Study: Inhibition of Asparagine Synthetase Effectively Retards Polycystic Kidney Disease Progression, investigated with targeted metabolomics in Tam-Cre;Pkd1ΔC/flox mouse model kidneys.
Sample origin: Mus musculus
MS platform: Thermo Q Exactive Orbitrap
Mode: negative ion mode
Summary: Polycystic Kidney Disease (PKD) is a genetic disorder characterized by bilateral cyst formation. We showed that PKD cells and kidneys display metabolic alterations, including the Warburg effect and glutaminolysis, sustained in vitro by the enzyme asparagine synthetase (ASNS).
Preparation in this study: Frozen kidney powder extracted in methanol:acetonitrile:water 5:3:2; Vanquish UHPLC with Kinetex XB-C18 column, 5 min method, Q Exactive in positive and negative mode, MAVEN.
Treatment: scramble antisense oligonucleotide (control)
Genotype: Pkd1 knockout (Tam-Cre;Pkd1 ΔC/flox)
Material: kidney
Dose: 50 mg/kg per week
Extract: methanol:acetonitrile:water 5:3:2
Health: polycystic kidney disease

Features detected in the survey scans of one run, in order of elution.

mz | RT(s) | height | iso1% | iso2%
434.266 | 129 | 2.0e5 | - | -
375.278 | 129 | 1.6e5 | - | -
219.103 | 129 | 1.5e5 | - | -
375.257 | 129 | 1.2e5 | - | -
99.020 | 129 | 6.8e4 | - | -
371.244 | 129 | 6.2e5 | 18 | -
420.250 | 129 | 1.5e5 | - | -
351.217 | 129 | 1.2e5 | - | -
93.824 | 129 | 7.9e4 | - | -
404.292 | 129 | 1.9e5 | - | -
207.106 | 129 | 1.3e5 | - | -
421.263 | 129 | 1.2e5 | - | -
421.148 | 129 | 1.1e5 | - | -
792.576 | 129 | 9.0e4 | - | -
839.487 | 130 | 5.3e5 | 69 | -
241.181 | 130 | 5.2e5 | 15 | -
855.595 | 130 | 2.0e5 | - | -
413.166 | 130 | 1.6e5 | - | -
387.239 | 130 | 1.0e5 | - | -
871.624 | 130 | 8.3e4 | - | -
385.171 | 130 | 7.8e4 | - | -
389.255 | 130 | 7.5e4 | - | -
447.171 | 130 | 5.4e4 | - | -
389.273 | 130 | 4.1e5 | - | -
566.346 | 130 | 3.9e5 | 31 | -
736.519 | 130 | 2.6e5 | - | -
363.185 | 130 | 1.2e5 | - | -
299.165 | 130 | 1.1e5 | - | -
307.205 | 130 | 1.0e5 | - | -
541.305 | 130 | 1.0e5 | - | -
406.307 | 130 | 9.6e4 | - | -
556.318 | 130 | 9.0e4 | - | -
875.493 | 130 | 7.3e4 | - | -
765.471 | 130 | 6.1e4 | - | -
420.153 | 130 | 6.0e4 | - | -
509.261 | 130 | 2.6e5 | - | -
631.516 | 130 | 1.8e5 | 45 | -
321.063 | 130 | 1.7e5 | - | -
339.236 | 130 | 1.3e5 | - | -
359.262 | 130 | 1.1e5 | - | -
